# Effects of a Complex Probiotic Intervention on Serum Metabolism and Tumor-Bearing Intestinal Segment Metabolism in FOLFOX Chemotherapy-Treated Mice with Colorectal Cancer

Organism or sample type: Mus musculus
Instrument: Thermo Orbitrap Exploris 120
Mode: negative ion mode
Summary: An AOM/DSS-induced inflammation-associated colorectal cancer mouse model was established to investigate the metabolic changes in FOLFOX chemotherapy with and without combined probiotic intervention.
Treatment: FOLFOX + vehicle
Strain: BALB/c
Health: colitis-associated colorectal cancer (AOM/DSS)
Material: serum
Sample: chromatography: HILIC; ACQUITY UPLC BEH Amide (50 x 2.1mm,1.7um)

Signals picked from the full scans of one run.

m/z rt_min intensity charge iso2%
119.035 3.08 1.3e6 - -
182.031 3.08 2.9e5 - -
116.035 3.08 2.1e5 1 -
219.986 3.08 1.9e5 - -
350.868 3.08 1.6e5 - -
419.063 3.08 1.6e5 - -
154.036 3.08 1.5e5 - -
448.845 3.08 1.3e5 - -
546.822 3.08 9.5e4 - -
252.892 3.08 8.6e4 - -
133.014 3.08 6.5e4 - -
628.768 3.08 6.2e4 - -
125.900 3.08 6.2e4 - -
378.240 3.08 6.0e4 1 -
450.843 3.08 6.0e4 - -
726.744 3.08 5.9e4 - -
352.866 3.08 5.9e4 - -
548.820 3.08 4.5e4 - -
94.980 3.08 4.3e4 - -
418.066 3.08 3.8e4 - -
160.061 3.08 3.6e4 - -
630.768 3.08 3.1e4 - -
104.043 3.08 2.6e4 - -
126.905 3.08 2.5e4 - -
116.959 3.08 2.4e4 - -
187.072 3.10 1.3e6 - -
236.860 3.10 1.3e5 - -
123.902 3.10 1.1e5 - -
432.814 3.10 7.2e4 - -
117.954 3.10 6.4e4 - -
530.791 3.10 6.3e4 - -
132.867 3.10 5.7e4 - -
688.785 3.10 4.1e4 - -
134.865 3.10 3.3e4 - -
255.214 3.10 2.8e4 - -
214.012 3.10 2.8e4 - -
434.812 3.10 2.8e4 - -
590.809 3.10 2.7e4 - -
532.790 3.10 2.5e4 - -
116.035 3.11 6.8e5 1 -
231.098 3.11 1.9e5 - -
334.837 3.11 1.3e5 - -
216.987 3.11 8.4e4 - -
103.003 3.11 4.9e4 - -
591.807 3.11 4.7e4 1 -
178.035 3.11 3.0e4 - -
336.835 3.11 2.8e4 - -
162.939 3.12 5.8e5 - -
432.871 3.12 4.4e4 - -
493.830 3.12 3.5e4 - -
238.858 3.12 2.9e4 - -
612.794 3.12 2.8e4 - -
353.843 3.12 2.7e4 - -
196.072 3.14 8.1e5 - -
474.882 3.14 5.6e4 - -
376.905 3.14 5.3e4 - -
164.937 3.14 5.2e4 - -
530.848 3.14 4.0e4 - -
395.853 3.14 3.2e4 - -
307.263 3.14 2.9e4 - -
318.863 3.14 2.8e4 - -
575.833 3.14 2.4e4 - -
201.012 3.14 2.4e4 - -
451.820 3.14 2.4e4 - -
477.856 3.14 2.4e4 - -
334.895 3.15 4.9e4 - -
278.928 3.15 4.2e4 - -
495.267 3.15 3.4e4 - -
236.918 3.15 2.5e4 - -
325.088 3.16 7.2e4 1 -
314.064 3.16 3.6e4 - -
379.880 3.16 2.7e4 - -
173.056 3.17 5.7e5 - -
341.083 3.17 5.6e5 1 2
88.040 3.17 2.4e5 - -
131.046 3.17 1.4e5 - -
242.051 3.17 1.2e5 - -
155.046 3.17 4.9e4 - -
163.024 3.17 3.4e4 - -
413.167 3.17 3.3e4 - -
225.076 3.19 1.8e5 - -
244.118 3.19 1.2e5 - -
236.004 3.19 6.2e4 - -
556.885 3.19 2.8e4 - -
229.082 3.20 1.1e5 1 -
213.113 3.20 7.7e4 - -
243.123 3.20 5.2e4 - -
307.083 3.21 6.3e4 - -
360.931 3.21 4.0e4 - -
241.108 3.21 3.5e4 - -
199.097 3.23 2.5e5 1 -
254.015 3.24 1.4e5 1 -
201.113 3.24 8.7e4 - -
167.021 3.24 4.1e4 - -
165.019 3.25 4.4e4 - -
442.934 3.25 3.3e4 - -
680.955 3.29 1.7e6 - -
402.998 3.29 5.8e5 - -
103.040 3.29 4.8e5 - -
658.999 3.30 1.4e6 - -
127.001 3.30 1.4e6 - -
874.984 3.30 1.3e6 - -
485.001 3.30 7.8e5 - -
567.004 3.30 7.5e5 - -
499.038 3.30 4.8e5 - -
455.012 3.31 1.9e6 - -
619.017 3.31 1.2e6 - -
171.027 3.31 1.2e6 - -
1078.702 3.31 1.0e6 - -
291.006 3.31 9.9e5 - -
701.020 3.31 9.7e5 - -
649.006 3.31 8.0e5 - -
956.986 3.31 7.8e5 - -
1141.024 3.31 6.5e5 - -
417.035 3.31 6.2e5 - -
511.025 3.31 6.2e5 - -
89.891 3.31 5.6e5 - -
82.003 3.31 5.0e5 - -
137.759 3.31 4.2e5 - -
337.235 3.31 4.1e5 - -
70.560 3.31 3.8e5 - -
116.972 3.31 3.4e5 - -
645.013 3.32 1.8e6 2 -
97.672 3.32 1.7e6 - -
537.014 3.32 1.7e6 1 -
70.449 3.32 1.6e6 - -
79.560 3.32 1.3e6 - -
1160.706 3.32 1.2e6 - -
106.783 3.32 1.1e6 - -
1187.708 3.32 7.8e5 - -
1050.969 3.32 7.1e5 - -
94.447 3.32 6.1e5 - -
117.258 3.32 5.9e5 - -
115.894 3.32 5.9e5 - -
744.010 3.32 5.8e5 - -
1141.691 3.32 5.6e5 - -
103.558 3.32 5.3e5 - -
99.003 3.32 5.0e5 - -
783.023 3.32 4.9e5 - -
80.780 3.32 3.7e5 - -
112.670 3.32 3.7e5 - -
155.032 3.32 3.5e5 - -
545.015 3.32 3.3e5 - -
94.503 3.32 2.9e5 - -
1161.492 3.33 1.8e6 - -
82.111 3.33 1.3e6 - -
91.222 3.33 1.3e6 - -
100.334 3.33 1.0e6 - -
109.445 3.33 9.5e5 - -
1176.348 3.33 7.6e5 - -
88.671 3.33 6.8e5 - -
826.013 3.33 6.1e5 - -
118.557 3.33 5.8e5 - -
85.335 3.33 5.7e5 - -
96.757 3.33 5.3e5 - -
715.996 3.33 5.2e5 - -
108.114 3.33 5.0e5 - -
1152.382 3.33 4.6e5 - -
104.890 3.33 4.3e5 - -
76.256 3.33 3.9e5 - -
1038.488 3.34 2.2e6 - -
1120.491 3.34 2.0e6 - -
1172.971 3.34 1.9e6 1 -
373.009 3.34 1.7e6 - -
72.999 3.34 1.5e6 - -
673.025 3.34 1.3e6 - -
717.994 3.34 5.3e5 - -
77.555 3.34 4.8e5 - -
144.024 3.34 4.7e5 - -
401.040 3.34 4.2e5 - -
874.483 3.35 2.2e6 - -
1131.970 3.35 1.7e6 - -
886.463 3.35 1.4e6 - -
1050.468 3.35 1.3e6 - -
575.493 3.35 1.3e6 - -
968.466 3.35 1.3e6 2 -
1143.950 3.35 1.2e6 - -
676.990 3.35 1.2e6 - -
1091.471 3.35 1.1e6 2 -
1132.473 3.35 1.1e6 - -
141.003 3.35 9.5e5 - -
553.985 3.35 7.0e5 - -
1173.475 3.35 7.0e5 2 -
811.976 3.35 6.1e5 - -
182.012 3.35 5.1e5 - -
472.002 3.35 5.1e5 - -
73.111 3.35 2.3e5 - -
635.988 3.37 2.1e6 2 -
938.943 3.37 2.0e6 - -
979.945 3.37 2.0e6 - -
669.477 3.37 2.0e6 - -
897.942 3.37 1.7e6 - -
1020.946 3.37 1.7e6 2 -
729.972 3.37 1.6e6 - -
770.973 3.37 1.5e6 - -
628.475 3.37 1.4e6 - -
1114.930 3.37 1.3e6 - -
845.462 3.37 1.2e6 2 -
927.464 3.37 1.2e6 2 -
1155.932 3.37 1.1e6 - -
